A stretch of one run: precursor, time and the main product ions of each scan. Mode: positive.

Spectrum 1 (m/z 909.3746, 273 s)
149.095 = 64, 171.110 = 101, 171.140 = 60, 181.098 = 92, 193.050 = 116, 238.089 = 80, 243.159 = 77, 281.108 = 67, 333.052 = 64, 341.064 = 97, 385.075 = 75, 415.210 = 67, 423.203 = 62, 429.121 = 95, 429.156 = 71, 523.203 = 92, 585.242 = 75, 594.231 = 88, 613.265 = 69, 653.346 = 75, 664.096 = 69, 682.558 = 71, 687.095 = 116, 778.911 = 71, 793.323 = 64, 832.172 = 69, 842.607 = 80, 856.396 = 97, 869.333 = 64, 900.517 = 62, 905.430 = 131, 905.576 = 69, 906.451 = 82, 907.416 = 90, 907.465 = 157, 909.368 = 999

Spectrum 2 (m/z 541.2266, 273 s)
80.052 = 91, 87.045 = 132, 89.057 = 75, 115.084 = 75, 121.087 = 86, 125.097 = 78, 149.131 = 164, 155.096 = 91, 175.884 = 102, 177.109 = 193, 183.118 = 118, 183.143 = 97, 187.156 = 99, 193.099 = 81, 199.120 = 81, 215.127 = 140, 219.136 = 180, 241.119 = 97, 243.127 = 75, 255.199 = 97, 259.118 = 86, 321.167 = 75, 359.197 = 126, 361.166 = 132, 369.170 = 78, 410.487 = 121, 421.178 = 218, 422.182 = 75, 481.207 = 142, 523.835 = 110, 529.803 = 81, 534.306 = 107, 539.221 = 188, 539.271 = 83, 539.310 = 124, 541.221 = 999

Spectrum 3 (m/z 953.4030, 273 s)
89.056 = 67, 133.105 = 82, 177.115 = 111, 180.114 = 67, 193.046 = 85, 215.004 = 69, 235.058 = 71, 237.076 = 167, 250.133 = 69, 319.135 = 62, 359.080 = 82, 385.096 = 176, 395.096 = 60, 415.112 = 62, 417.154 = 69, 430.120 = 165, 463.147 = 60, 487.164 = 60, 519.328 = 113, 576.624 = 71, 579.202 = 60, 598.939 = 62, 614.835 = 71, 692.288 = 60, 700.364 = 60, 740.831 = 60, 785.444 = 62, 816.384 = 91, 825.266 = 60, 861.353 = 62, 939.310 = 65, 949.463 = 214, 950.437 = 62, 951.513 = 67, 951.598 = 58, 953.406 = 999

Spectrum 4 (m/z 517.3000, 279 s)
87.046 = 88, 93.071 = 72, 107.071 = 56, 121.104 = 52, 126.097 = 48, 133.065 = 78, 133.086 = 266, 146.093 = 64, 151.109 = 70, 152.057 = 50, 157.083 = 50, 177.019 = 48, 199.141 = 50, 237.087 = 62, 263.170 = 84, 285.110 = 54, 292.976 = 50, 311.164 = 112, 323.195 = 52, 331.128 = 52, 335.116 = 56, 365.205 = 86, 371.109 = 60, 390.128 = 56, 395.210 = 68, 398.201 = 50, 420.224 = 58, 447.142 = 62, 453.221 = 54, 471.903 = 50, 497.304 = 64, 508.778 = 52, 514.233 = 106, 515.242 = 64, 515.277 = 64, 517.297 = 999

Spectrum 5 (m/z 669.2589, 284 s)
89.057 = 516, 106.071 = 262, 121.105 = 288, 131.071 = 618, 159.119 = 288, 166.090 = 423, 169.026 = 262, 169.120 = 999, 171.144 = 516, 177.112 = 373, 183.118 = 271, 188.104 = 313, 192.096 = 466, 213.149 = 457, 221.272 = 381, 227.164 = 559, 287.940 = 288, 331.256 = 313, 341.231 = 262, 346.872 = 322, 353.215 = 279, 370.228 = 356, 431.005 = 288, 442.256 = 313, 472.229 = 296, 511.312 = 288, 523.278 = 339, 525.281 = 305, 549.226 = 347, 558.007 = 279, 574.566 = 279, 585.891 = 271, 602.210 = 279, 609.249 = 296, 631.013 = 339, 666.345 = 457

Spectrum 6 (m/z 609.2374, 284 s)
89.059 = 999, 131.088 = 311, 141.070 = 344, 151.108 = 333, 161.125 = 355, 165.091 = 311, 171.114 = 522, 175.083 = 477, 177.109 = 389, 223.051 = 322, 241.182 = 300, 243.201 = 344, 245.065 = 311, 281.047 = 344, 289.173 = 367, 307.030 = 333, 315.174 = 300, 339.207 = 322, 391.150 = 311, 395.212 = 367, 399.192 = 344, 417.227 = 411, 418.733 = 322, 430.205 = 333, 455.260 = 311, 490.205 = 367, 549.247 = 344, 577.295 = 378, 582.800 = 422, 593.705 = 555, 595.407 = 433, 601.347 = 333, 606.323 = 488, 607.329 = 655, 607.362 = 788, 607.396 = 644

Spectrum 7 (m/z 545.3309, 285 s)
85.085 = 55, 89.059 = 92, 93.066 = 55, 101.099 = 63, 105.070 = 52, 117.092 = 55, 124.080 = 66, 131.071 = 52, 133.086 = 160, 149.016 = 68, 157.123 = 57, 171.140 = 97, 205.051 = 59, 223.126 = 57, 225.181 = 48, 251.164 = 61, 286.178 = 53, 291.224 = 48, 305.176 = 48, 325.109 = 70, 394.233 = 68, 395.076 = 79, 411.143 = 50, 414.262 = 50, 421.209 = 63, 422.241 = 88, 448.171 = 83, 457.262 = 53, 477.350 = 50, 498.484 = 55, 515.095 = 72, 531.186 = 50, 542.263 = 86, 543.304 = 50, 543.419 = 59, 545.330 = 999

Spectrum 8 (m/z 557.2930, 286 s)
89.060 = 64, 103.076 = 27, 105.066 = 24, 117.088 = 28, 131.065 = 28, 131.082 = 23, 133.083 = 64, 143.106 = 43, 144.077 = 24, 147.065 = 25, 149.137 = 27, 159.098 = 23, 176.133 = 28, 177.031 = 22, 193.778 = 27, 199.124 = 28, 241.184 = 22, 247.149 = 25, 249.096 = 29, 303.172 = 31, 329.109 = 21, 331.184 = 21, 340.199 = 23, 343.174 = 24, 373.723 = 23, 414.251 = 22, 451.040 = 24, 464.963 = 23, 488.813 = 22, 509.522 = 32, 522.308 = 23, 537.255 = 25, 541.389 = 60, 542.324 = 32, 555.246 = 31, 557.295 = 999

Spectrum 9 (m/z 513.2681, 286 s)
87.041 = 85, 115.090 = 48, 133.088 = 43, 169.126 = 42, 176.872 = 33, 178.110 = 45, 185.133 = 28, 197.128 = 30, 209.154 = 38, 222.991 = 63, 242.147 = 63, 256.212 = 50, 262.122 = 57, 269.190 = 67, 281.099 = 48, 295.091 = 33, 305.155 = 42, 305.185 = 38, 313.165 = 32, 318.255 = 38, 343.168 = 30, 347.086 = 32, 384.800 = 33, 390.133 = 45, 391.169 = 30, 399.161 = 53, 449.756 = 42, 455.251 = 45, 467.174 = 38, 476.051 = 40, 478.312 = 37, 484.191 = 40, 510.246 = 43, 510.769 = 43, 511.257 = 65, 513.265 = 999

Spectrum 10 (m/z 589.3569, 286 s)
87.044 = 48, 89.059 = 107, 103.039 = 60, 126.086 = 62, 129.072 = 53, 144.080 = 55, 177.112 = 144, 191.108 = 57, 219.204 = 48, 225.189 = 110, 226.188 = 60, 243.142 = 69, 243.194 = 60, 244.924 = 53, 253.213 = 53, 256.157 = 46, 279.816 = 88, 281.184 = 88, 289.934 = 52, 315.179 = 46, 343.146 = 53, 350.182 = 50, 352.204 = 50, 352.267 = 46, 481.275 = 46, 521.782 = 52, 551.156 = 62, 551.350 = 67, 551.375 = 70, 570.441 = 60, 581.299 = 50, 586.052 = 55, 586.683 = 70, 587.250 = 62, 587.417 = 65, 589.359 = 999

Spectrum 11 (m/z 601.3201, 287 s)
81.069 = 26, 89.058 = 54, 93.070 = 19, 117.056 = 36, 123.053 = 27, 131.071 = 22, 133.087 = 28, 143.108 = 19, 162.140 = 19, 196.092 = 34, 199.150 = 30, 201.109 = 20, 215.128 = 22, 221.140 = 19, 223.061 = 19, 249.155 = 19, 293.190 = 25, 320.175 = 22, 321.214 = 24, 385.113 = 20, 386.234 = 21, 508.281 = 21, 519.709 = 22, 529.165 = 20, 543.287 = 23, 556.540 = 20, 569.360 = 24, 570.055 = 21, 572.684 = 20, 583.318 = 19, 591.817 = 20, 595.254 = 21, 595.350 = 30, 598.361 = 32, 599.268 = 113, 601.318 = 999

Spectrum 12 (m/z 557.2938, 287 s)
81.068 = 118, 83.089 = 51, 91.053 = 29, 99.079 = 45, 101.058 = 34, 105.067 = 36, 112.125 = 37, 117.073 = 29, 117.094 = 67, 131.069 = 67, 133.084 = 64, 173.131 = 35, 190.129 = 31, 197.070 = 37, 215.132 = 42, 219.123 = 32, 225.178 = 39, 237.192 = 50, 241.182 = 56, 247.153 = 30, 247.175 = 35, 257.094 = 39, 292.028 = 34, 299.138 = 57, 339.205 = 34, 341.178 = 32, 355.176 = 49, 358.128 = 30, 373.258 = 44, 387.210 = 86, 441.265 = 32, 497.300 = 32, 541.393 = 40, 555.244 = 51, 555.279 = 76, 557.295 = 999

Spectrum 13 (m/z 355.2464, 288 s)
89.039 = 54, 98.979 = 63, 117.070 = 69, 125.021 = 78, 127.072 = 63, 129.068 = 63, 130.077 = 78, 135.115 = 138, 156.084 = 75, 173.105 = 78, 179.180 = 81, 186.094 = 141, 193.089 = 51, 207.047 = 75, 239.126 = 60, 249.141 = 48, 277.115 = 57, 279.869 = 114, 303.235 = 66, 309.194 = 72, 319.245 = 48, 326.051 = 90, 331.298 = 72, 332.299 = 75, 337.213 = 72, 339.224 = 54, 342.106 = 66, 353.228 = 69, 355.244 = 999

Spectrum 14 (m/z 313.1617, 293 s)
95.069 = 79, 99.043 = 66, 102.093 = 86, 109.099 = 215, 116.060 = 86, 139.109 = 112, 151.109 = 119, 153.056 = 112, 154.059 = 53, 189.086 = 63, 195.143 = 109, 209.118 = 301, 210.115 = 73, 237.113 = 126, 255.123 = 86, 282.875 = 73, 293.125 = 79, 298.980 = 76, 311.188 = 76, 313.164 = 999

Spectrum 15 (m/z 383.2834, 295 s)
79.056 = 21, 89.060 = 23, 133.084 = 22, 147.116 = 34, 171.138 = 999, 172.142 = 155, 365.253 = 166, 366.261 = 38, 381.190 = 35

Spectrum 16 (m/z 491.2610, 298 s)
118.090 = 20, 143.032 = 22, 171.140 = 21, 268.143 = 72, 475.311 = 23, 489.266 = 999, 491.261 = 627

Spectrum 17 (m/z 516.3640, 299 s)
89.059 = 39, 133.085 = 39, 171.138 = 999, 172.141 = 106, 177.112 = 22, 497.332 = 197, 498.334 = 47, 514.359 = 246

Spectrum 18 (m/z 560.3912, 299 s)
89.059 = 52, 133.085 = 55, 171.138 = 999, 172.141 = 115, 177.112 = 25, 541.358 = 211, 542.361 = 59, 558.385 = 436, 560.390 = 23

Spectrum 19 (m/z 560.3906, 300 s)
89.059 = 42, 133.086 = 49, 171.138 = 999, 172.141 = 103, 177.112 = 21, 541.358 = 194, 542.361 = 51, 558.386 = 397, 560.390 = 26

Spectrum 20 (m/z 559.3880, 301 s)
89.059 = 38, 133.085 = 58, 171.138 = 999, 172.141 = 115, 541.360 = 185, 542.362 = 59, 559.391 = 100

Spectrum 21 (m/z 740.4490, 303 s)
171.138 = 24, 172.142 = 18, 595.328 = 26, 737.494 = 15, 740.449 = 999

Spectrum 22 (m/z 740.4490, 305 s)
171.140 = 24, 172.136 = 21, 241.181 = 15, 595.330 = 22, 596.341 = 16, 736.492 = 17, 740.447 = 999

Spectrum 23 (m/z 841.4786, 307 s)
133.085 = 28, 143.033 = 36, 148.065 = 43, 171.138 = 70, 183.118 = 26, 215.124 = 28, 216.136 = 32, 223.018 = 27, 260.125 = 27, 267.167 = 48, 309.279 = 28, 319.140 = 48, 353.132 = 29, 357.157 = 36, 406.722 = 49, 477.031 = 33, 481.089 = 27, 511.847 = 27, 528.299 = 35, 544.458 = 38, 681.879 = 29, 689.802 = 29, 701.317 = 31, 742.408 = 27, 745.501 = 34, 752.025 = 30, 763.512 = 35, 765.395 = 33, 781.291 = 39, 790.690 = 37, 827.408 = 29, 837.512 = 138, 838.526 = 37, 839.508 = 73, 839.537 = 61, 841.473 = 999

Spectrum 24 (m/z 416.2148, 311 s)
119.085 = 999, 120.089 = 108, 129.054 = 26, 133.064 = 21, 135.080 = 139, 416.216 = 32

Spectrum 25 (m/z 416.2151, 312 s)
119.085 = 999, 120.088 = 110, 129.054 = 23, 133.064 = 21, 135.080 = 139, 281.137 = 23, 416.213 = 29

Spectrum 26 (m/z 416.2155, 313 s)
119.085 = 999, 120.089 = 80, 135.080 = 123, 147.065 = 24, 281.141 = 26, 416.217 = 29

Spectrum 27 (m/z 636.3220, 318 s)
96.081 = 69, 112.999 = 73, 143.085 = 201, 155.096 = 94, 156.098 = 77, 157.100 = 222, 169.103 = 79, 171.115 = 82, 197.137 = 86, 199.147 = 999, 239.186 = 92, 245.135 = 84, 247.070 = 94, 249.177 = 79, 257.189 = 230, 259.169 = 203, 260.179 = 153, 317.211 = 159, 319.190 = 113, 323.255 = 73, 394.265 = 82, 395.254 = 94, 399.214 = 217, 497.283 = 77, 499.261 = 123, 519.255 = 71, 521.231 = 73, 521.271 = 77, 557.299 = 186, 558.303 = 146, 559.274 = 387, 560.276 = 98, 579.276 = 245, 581.240 = 86, 633.382 = 276, 634.224 = 88

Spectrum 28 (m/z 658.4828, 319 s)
93.073 = 76, 117.090 = 999, 118.090 = 78, 133.088 = 81, 135.114 = 88, 163.070 = 108, 173.120 = 125, 175.132 = 524, 176.136 = 78, 177.114 = 145, 185.130 = 81, 185.155 = 76, 186.158 = 127, 197.150 = 86, 207.170 = 83, 230.116 = 76, 233.172 = 473, 237.133 = 76, 245.172 = 83, 253.214 = 282, 272.172 = 83, 291.214 = 228, 292.224 = 86, 299.138 = 76, 307.210 = 91, 351.885 = 83, 357.157 = 100, 415.286 = 78, 476.955 = 95, 548.608 = 83, 552.663 = 103, 586.254 = 78, 655.307 = 262, 656.310 = 103, 656.421 = 95, 658.474 = 145

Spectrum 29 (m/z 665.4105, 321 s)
77.001 = 63, 79.052 = 61, 87.037 = 72, 89.060 = 102, 118.084 = 97, 155.103 = 85, 166.088 = 124, 171.139 = 82, 187.089 = 78, 199.122 = 59, 229.192 = 72, 234.975 = 113, 241.165 = 69, 295.226 = 82, 327.201 = 61, 329.166 = 61, 335.171 = 208, 339.257 = 69, 340.257 = 59, 353.168 = 61, 355.239 = 74, 357.101 = 61, 357.150 = 780, 391.300 = 59, 417.937 = 72, 459.290 = 61, 476.315 = 65, 607.337 = 76, 613.367 = 72, 632.222 = 59, 658.404 = 61, 662.447 = 104, 662.660 = 69, 663.028 = 59, 663.414 = 258, 665.406 = 999

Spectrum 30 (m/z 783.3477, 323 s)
121.163 = 86, 147.120 = 84, 207.111 = 89, 221.132 = 108, 221.195 = 98, 271.974 = 103, 281.185 = 247, 282.186 = 79, 290.184 = 91, 323.262 = 96, 357.151 = 154, 361.242 = 84, 369.146 = 142, 388.235 = 79, 405.213 = 84, 423.193 = 156, 447.685 = 91, 457.210 = 77, 469.175 = 89, 553.331 = 77, 600.739 = 98, 603.284 = 135, 643.400 = 101, 663.309 = 183, 669.843 = 79, 719.273 = 113, 723.330 = 245, 723.370 = 142, 724.335 = 113, 727.386 = 94, 779.386 = 120, 779.503 = 178, 780.513 = 139, 780.849 = 79, 781.514 = 82, 783.348 = 999

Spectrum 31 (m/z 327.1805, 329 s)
85.099 = 52, 91.038 = 43, 91.058 = 76, 98.985 = 33, 112.116 = 52, 131.086 = 93, 141.002 = 56, 144.087 = 56, 149.130 = 89, 156.093 = 60, 164.150 = 52, 165.130 = 62, 167.013 = 60, 167.141 = 105, 171.011 = 56, 174.136 = 74, 177.108 = 58, 189.165 = 33, 193.191 = 45, 199.044 = 78, 207.042 = 62, 213.057 = 54, 215.176 = 64, 217.051 = 80, 279.801 = 66, 289.146 = 56, 310.188 = 37, 325.157 = 52, 325.278 = 47, 327.177 = 999

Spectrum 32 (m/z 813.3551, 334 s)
128.062 = 74, 129.063 = 67, 143.085 = 159, 221.138 = 47, 251.179 = 146, 269.195 = 62, 281.231 = 49, 313.204 = 53, 371.249 = 58, 372.225 = 49, 433.249 = 59, 491.172 = 65, 494.301 = 49, 498.232 = 48, 513.264 = 68, 600.300 = 44, 630.398 = 48, 633.307 = 50, 691.337 = 79, 693.326 = 87, 712.133 = 44, 727.379 = 49, 751.341 = 68, 753.281 = 50, 753.328 = 273, 754.329 = 75, 763.950 = 47, 775.489 = 45, 775.918 = 44, 793.479 = 61, 809.356 = 90, 809.462 = 88, 810.355 = 65, 810.456 = 76, 811.368 = 429, 813.359 = 999

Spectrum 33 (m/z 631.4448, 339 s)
89.059 = 68, 133.086 = 58, 177.112 = 35, 199.170 = 999, 200.173 = 119, 613.417 = 124, 614.420 = 53, 631.446 = 178

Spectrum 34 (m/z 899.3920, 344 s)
89.060 = 72, 127.074 = 67, 131.087 = 118, 135.119 = 65, 145.063 = 65, 157.097 = 94, 167.084 = 74, 215.145 = 105, 282.174 = 87, 317.180 = 63, 362.270 = 91, 402.664 = 72, 458.273 = 68, 477.275 = 61, 539.251 = 78, 576.252 = 83, 598.306 = 83, 599.287 = 239, 717.361 = 80, 719.326 = 72, 720.340 = 72, 777.385 = 146, 779.339 = 76, 820.600 = 65, 837.384 = 128, 838.210 = 65, 839.363 = 157, 839.414 = 266, 840.364 = 87, 840.448 = 67, 890.013 = 65, 890.549 = 63, 896.450 = 67, 897.413 = 992, 897.497 = 76, 899.395 = 999

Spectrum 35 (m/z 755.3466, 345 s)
124.042 = 47, 159.115 = 42, 169.104 = 51, 177.110 = 93, 185.132 = 94, 197.128 = 42, 199.142 = 46, 211.149 = 60, 253.196 = 96, 265.164 = 53, 313.221 = 66, 333.204 = 42, 395.218 = 63, 411.290 = 43, 454.274 = 44, 455.232 = 73, 513.281 = 74, 514.294 = 47, 515.256 = 83, 519.149 = 45, 575.285 = 42, 576.278 = 67, 635.306 = 164, 663.430 = 43, 693.251 = 42, 693.342 = 150, 694.354 = 107, 695.322 = 335, 696.340 = 73, 697.336 = 63, 748.696 = 58, 751.342 = 47, 752.358 = 65, 752.471 = 46, 753.368 = 670, 755.353 = 999

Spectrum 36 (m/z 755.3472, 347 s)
85.069 = 38, 134.090 = 66, 145.098 = 54, 149.121 = 45, 155.102 = 66, 171.117 = 41, 178.115 = 52, 185.136 = 39, 187.147 = 58, 253.195 = 48, 311.246 = 48, 313.224 = 42, 323.254 = 37, 395.227 = 42, 453.255 = 57, 454.233 = 46, 454.271 = 36, 455.241 = 51, 513.295 = 112, 515.255 = 45, 575.290 = 87, 581.320 = 35, 633.326 = 144, 634.338 = 55, 635.304 = 226, 693.297 = 65, 693.350 = 222, 694.351 = 92, 695.329 = 158, 696.320 = 56, 697.332 = 62, 752.437 = 43, 753.176 = 41, 753.370 = 999, 753.481 = 75, 755.351 = 962

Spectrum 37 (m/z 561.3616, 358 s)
87.041 = 52, 89.058 = 41, 109.103 = 28, 124.084 = 34, 133.090 = 65, 137.136 = 27, 144.080 = 29, 150.132 = 28, 151.058 = 32, 177.113 = 34, 196.109 = 34, 214.185 = 40, 217.107 = 29, 221.138 = 49, 235.801 = 49, 265.142 = 31, 270.218 = 28, 277.219 = 29, 305.240 = 34, 349.177 = 29, 380.714 = 40, 406.258 = 29, 439.255 = 31, 445.249 = 28, 451.214 = 30, 453.204 = 34, 512.325 = 39, 538.259 = 37, 557.369 = 41, 557.847 = 33, 558.362 = 144, 558.809 = 34, 559.338 = 47, 559.382 = 123, 559.682 = 46, 561.359 = 999

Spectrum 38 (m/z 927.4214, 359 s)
110.963 = 68, 129.070 = 60, 160.046 = 60, 171.115 = 86, 197.131 = 65, 223.150 = 60, 249.166 = 65, 365.252 = 86, 448.253 = 79, 505.278 = 61, 567.303 = 78, 625.326 = 64, 626.337 = 69, 627.313 = 82, 628.319 = 69, 685.354 = 62, 687.345 = 101, 745.371 = 74, 805.407 = 108, 807.370 = 73, 811.421 = 81, 825.555 = 99, 826.549 = 94, 827.564 = 105, 841.371 = 68, 865.416 = 303, 867.413 = 204, 868.383 = 71, 869.407 = 105, 923.416 = 125, 923.555 = 100, 924.552 = 75, 925.438 = 976, 925.547 = 121, 925.606 = 78, 927.420 = 999

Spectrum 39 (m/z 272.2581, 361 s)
87.043 = 30, 96.089 = 48, 97.098 = 45, 121.103 = 34, 123.120 = 39, 137.101 = 36, 151.114 = 48, 151.150 = 81, 161.129 = 33, 169.020 = 39, 187.224 = 54, 203.039 = 33, 212.238 = 184, 221.131 = 37, 225.222 = 34, 230.249 = 981, 231.252 = 247, 235.208 = 30, 253.777 = 25, 254.249 = 127, 258.254 = 45, 272.262 = 999

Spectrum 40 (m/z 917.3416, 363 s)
83.048 = 23, 131.089 = 22, 142.066 = 26, 149.024 = 126, 169.102 = 26, 187.115 = 21, 191.106 = 26, 193.051 = 200, 219.069 = 21, 321.184 = 25, 377.245 = 35, 385.090 = 32, 386.089 = 43, 497.292 = 29, 502.277 = 23, 577.134 = 999, 578.140 = 348, 579.141 = 96, 595.143 = 23, 913.444 = 24, 913.521 = 30, 914.486 = 22, 915.462 = 30

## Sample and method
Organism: Homo sapiens
Acquired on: maXis
Study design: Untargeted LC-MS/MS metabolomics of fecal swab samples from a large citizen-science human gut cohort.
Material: feces
Clinical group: healthy
Extract: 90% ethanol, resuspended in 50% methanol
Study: AmericanGut3K dataset
Keywords: Fecal
